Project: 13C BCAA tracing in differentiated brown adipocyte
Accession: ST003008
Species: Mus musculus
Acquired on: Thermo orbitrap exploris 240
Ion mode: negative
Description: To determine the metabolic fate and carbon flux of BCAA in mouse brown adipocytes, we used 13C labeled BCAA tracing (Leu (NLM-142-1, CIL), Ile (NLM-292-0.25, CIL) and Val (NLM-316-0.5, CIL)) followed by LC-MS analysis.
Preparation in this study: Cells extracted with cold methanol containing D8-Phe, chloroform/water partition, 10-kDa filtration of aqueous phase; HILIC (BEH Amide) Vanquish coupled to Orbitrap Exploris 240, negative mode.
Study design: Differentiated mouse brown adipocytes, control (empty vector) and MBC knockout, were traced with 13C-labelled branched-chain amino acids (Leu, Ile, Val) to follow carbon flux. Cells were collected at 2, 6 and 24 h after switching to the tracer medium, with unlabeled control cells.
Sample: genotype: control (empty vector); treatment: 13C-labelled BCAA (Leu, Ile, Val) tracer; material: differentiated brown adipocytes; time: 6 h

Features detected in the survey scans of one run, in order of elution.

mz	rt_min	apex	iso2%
371.974	8.53	1.0e5	-
336.877	8.53	1.0e5	-
202.074	8.53	8.3e4	-
153.991	8.53	7.5e4	-
360.970	8.54	8.7e4	-
195.906	8.57	8.6e5	-
194.909	8.57	8.0e4	-
273.883	8.58	2.5e5	-
192.911	8.59	2.7e5	-
196.903	8.59	1.3e5	-
274.880	8.59	8.9e4	-
254.882	8.61	1.6e5	-
270.003	8.61	1.0e5	-
240.871	8.62	9.1e4	-
116.929	8.64	6.1e5	-
256.902	8.65	7.7e4	-
196.905	8.66	8.3e4	-
255.108	8.72	8.7e5	-
196.994	8.72	4.0e5	-
154.062	8.72	3.5e5	-
337.111	8.72	2.8e5	-
369.198	8.72	2.4e5	-
347.216	8.72	1.4e5	-
271.082	8.72	1.2e5	-
202.082	8.72	1.1e5	-
131.083	8.72	1.1e5	-
293.063	8.72	1.0e5	-
419.113	8.72	8.3e4	-
451.201	8.72	8.2e4	-
319.064	8.81	1.1e6	7
278.001	8.81	5.5e5	-
227.101	8.81	4.5e5	-
293.176	8.81	1.6e5	-
309.105	8.81	1.5e5	-
146.966	8.81	1.3e5	-
313.186	8.81	1.1e5	-
146.102	8.81	1.1e5	-
397.041	8.81	9.2e4	-
320.062	8.81	7.3e4	-
287.110	8.81	7.0e4	-
179.038	8.84	2.1e5	-
117.929	8.91	7.7e4	-
116.929	8.92	6.0e5	-
304.188	8.92	9.1e4	-
323.146	8.94	1.2e5	-
172.961	8.94	8.5e4	-
165.019	8.95	1.3e5	-
201.026	8.98	6.0e5	-
355.977	9.01	1.3e5	-
223.020	9.10	2.3e5	-
208.935	9.12	7.6e5	-
94.981	9.14	2.3e5	-
247.990	9.14	2.0e5	-
154.947	9.16	6.7e5	-
179.038	9.20	2.1e5	-
133.014	9.25	9.5e5	-
236.953	9.25	3.9e5	-
196.994	9.27	4.8e5	-
365.031	9.28	1.1e5	-
171.103	9.32	7.7e4	-
179.038	9.35	2.2e5	-
94.981	9.38	2.4e5	-
172.961	9.39	9.8e4	-
201.026	9.40	5.9e5	-
196.994	9.45	4.7e5	-
250.982	9.49	1.2e5	-
154.947	9.50	7.5e5	-
196.994	9.50	4.9e5	-
75.009	9.50	2.2e5	-
172.961	9.50	1.0e5	-
201.026	9.51	6.4e5	3
173.957	9.54	6.4e5	-
174.955	9.54	4.4e5	-
364.889	9.54	8.5e4	-
75.009	9.56	2.3e5	-
288.909	9.56	2.0e5	-
234.976	9.56	9.8e4	-
116.929	9.57	5.2e5	-
192.911	9.57	2.2e5	-
350.860	9.57	2.0e5	-
123.902	9.58	8.8e4	-
381.009	9.58	8.1e4	-
392.907	9.58	7.3e4	-
287.912	9.58	7.1e4	-
208.935	9.62	1.1e6	-
299.006	9.62	1.7e5	-
174.962	9.62	1.1e5	-
332.860	9.64	7.6e4	-
305.023	9.65	1.1e5	-
203.023	9.65	1.1e5	-
172.954	9.65	1.1e5	-
244.961	9.65	8.9e4	-
194.902	9.65	7.4e4	-
133.014	9.66	7.8e5	-
237.950	9.66	1.6e5	-
75.009	9.69	2.2e5	-
292.946	9.73	1.9e5	-
263.013	9.73	7.4e4	-
174.992	9.77	8.8e4	-
683.268	9.79	1.5e5	-
227.005	9.80	2.7e5	-
234.921	9.82	1.2e5	-
155.947	9.82	8.7e4	-
173.957	9.83	6.7e5	-
283.029	9.83	2.4e5	-
233.979	9.83	1.3e5	-
217.003	9.84	4.7e5	-
166.984	9.84	4.2e5	-
295.920	9.84	1.0e5	-
325.968	9.84	7.8e4	-
391.908	9.86	2.8e5	-
114.936	9.86	1.1e5	-
154.947	9.87	8.1e5	-
174.955	9.87	4.5e5	-
233.924	9.87	1.9e5	-
315.928	9.88	1.7e5	-
310.902	9.90	5.3e5	-
80.917	9.90	1.1e5	-
119.035	9.91	4.8e5	-
126.905	9.91	1.8e5	-
311.902	9.91	1.1e5	-
336.964	9.91	8.6e4	-
286.912	9.92	4.3e5	-
292.892	9.92	2.1e5	-
312.899	9.92	8.0e4	-
304.928	9.92	7.7e4	-
330.862	9.92	7.4e4	-
235.182	9.94	2.7e5	-
252.884	9.94	2.2e5	-
246.981	9.94	9.2e4	-
210.932	9.95	7.0e5	-
254.882	9.95	2.2e5	-
370.868	9.95	1.1e5	-
191.020	9.97	5.1e5	-
209.934	9.97	1.5e5	-
184.028	9.97	8.9e4	-
254.961	9.98	2.4e5	-
152.065	9.99	1.8e5	-
135.945	10.01	4.7e5	-
394.974	10.01	2.1e5	-
162.956	10.01	1.9e5	-
252.924	10.01	1.6e5	-
396.970	10.01	8.6e4	21
236.988	10.01	6.9e4	-
179.038	10.02	2.8e5	-
414.875	10.02	2.5e5	19
474.842	10.02	2.1e5	21
348.934	10.02	1.2e5	-
164.951	10.02	7.3e4	-
96.960	10.03	8.7e4	-
396.865	10.06	1.4e5	19
181.009	10.08	1.1e5	-
418.901	10.10	2.2e5	-
340.924	10.10	1.9e5	-
360.934	10.10	9.5e4	-
335.902	10.16	2.7e5	-
336.899	10.19	1.0e6	13
417.905	10.20	7.2e4	-
312.908	10.23	7.1e4	-
440.872	10.27	1.3e5	-
94.981	10.29	1.1e6	-
275.935	10.31	1.7e5	-
380.905	10.33	2.4e5	-
277.931	10.33	1.1e5	-
276.932	10.36	6.6e5	-
404.941	10.36	7.7e4	-
278.928	10.38	7.2e4	-
343.898	10.40	1.2e5	-
379.909	10.40	1.2e5	-
241.001	10.41	1.2e5	-
212.075	10.43	8.3e4	-
303.001	10.45	7.7e4	-
381.974	10.45	7.0e4	-
339.927	10.47	8.6e5	-
303.997	10.47	3.4e5	6
96.977	10.47	1.6e5	-
198.954	10.47	1.3e5	-
382.938	10.47	7.6e4	-
357.937	10.48	1.1e6	10
146.966	10.48	8.3e5	-
356.941	10.48	2.6e5	-
338.930	10.48	2.1e5	-
383.934	10.48	1.5e5	13
279.961	10.48	1.2e5	-
461.912	10.48	7.3e4	-
341.924	10.49	1.0e5	-
258.921	10.51	3.2e5	-
330.919	10.51	1.7e5	45
257.925	10.51	9.5e4	-
222.991	10.51	8.4e4	-
94.978	10.51	7.1e4	-
91.040	10.52	8.0e5	-
71.014	10.52	9.9e4	-
300.968	10.54	3.9e5	-
299.972	10.54	9.9e4	-
96.977	10.55	4.2e5	-
159.009	10.55	1.2e5	-
179.038	10.56	3.6e5	-
76.970	10.58	1.0e6	-
137.941	10.60	7.4e5	-
121.030	10.62	2.2e5	-
89.024	10.65	7.9e5	-
121.030	10.70	3.7e5	-
98.967	10.71	1.9e5	-
96.970	10.77	5.2e5	-
179.989	10.78	6.3e5	-
151.061	10.80	3.7e5	-
95.980	10.84	8.5e5	-
89.024	10.85	7.4e5	-
159.009	10.85	1.9e5	-
96.977	10.89	5.5e5	-
89.024	10.92	7.1e5	-
146.966	10.92	5.8e5	-
95.980	10.96	7.6e5	-
179.989	10.96	6.2e5	-
151.061	10.96	3.8e5	-
146.966	10.97	5.9e5	-
96.977	10.97	5.0e5	-
137.941	11.00	5.7e5	-
159.009	11.00	2.4e5	-
179.038	11.03	3.5e5	-
96.977	11.04	5.1e5	-
95.980	11.06	7.7e5	-
156.001	11.06	2.1e5	-
182.989	11.10	2.8e5	-
96.977	11.11	5.2e5	-
151.061	11.15	3.8e5	-
176.984	11.16	1.8e5	-
159.009	11.19	2.5e5	-
89.024	11.21	7.7e5	-
151.061	11.25	3.6e5	-
179.038	11.29	4.0e5	-
89.024	11.32	7.9e5	-
154.947	11.33	6.6e5	-
96.977	11.33	5.0e5	-
156.001	11.33	2.2e5	-
202.073	11.33	7.3e4	-
159.009	11.34	2.3e5	-
176.984	11.36	2.1e5	-
95.980	11.37	6.7e5	-
156.999	11.37	1.7e5	-
182.989	11.38	2.8e5	-
73.030	11.40	5.2e5	-
156.001	11.40	2.1e5	-
179.038	11.44	4.0e5	-
151.061	11.44	2.8e5	-
182.989	11.45	3.0e5	-
141.017	11.51	2.1e5	-
89.024	11.58	7.9e5	-
137.941	11.58	4.4e5	-
141.017	11.64	2.3e5	-
149.995	11.64	1.9e5	-
176.984	11.66	2.2e5	-
179.038	11.67	4.0e5	-
182.989	11.67	3.4e5	-
141.017	11.73	2.5e5	-
179.038	11.74	3.8e5	-
159.009	11.74	1.9e5	-
96.977	11.78	3.7e5	-
159.009	11.78	2.1e5	-
182.989	11.81	3.3e5	-
135.045	11.85	1.6e5	-
96.977	11.86	3.7e5	-
182.989	11.86	3.5e5	-
179.038	11.88	3.9e5	-
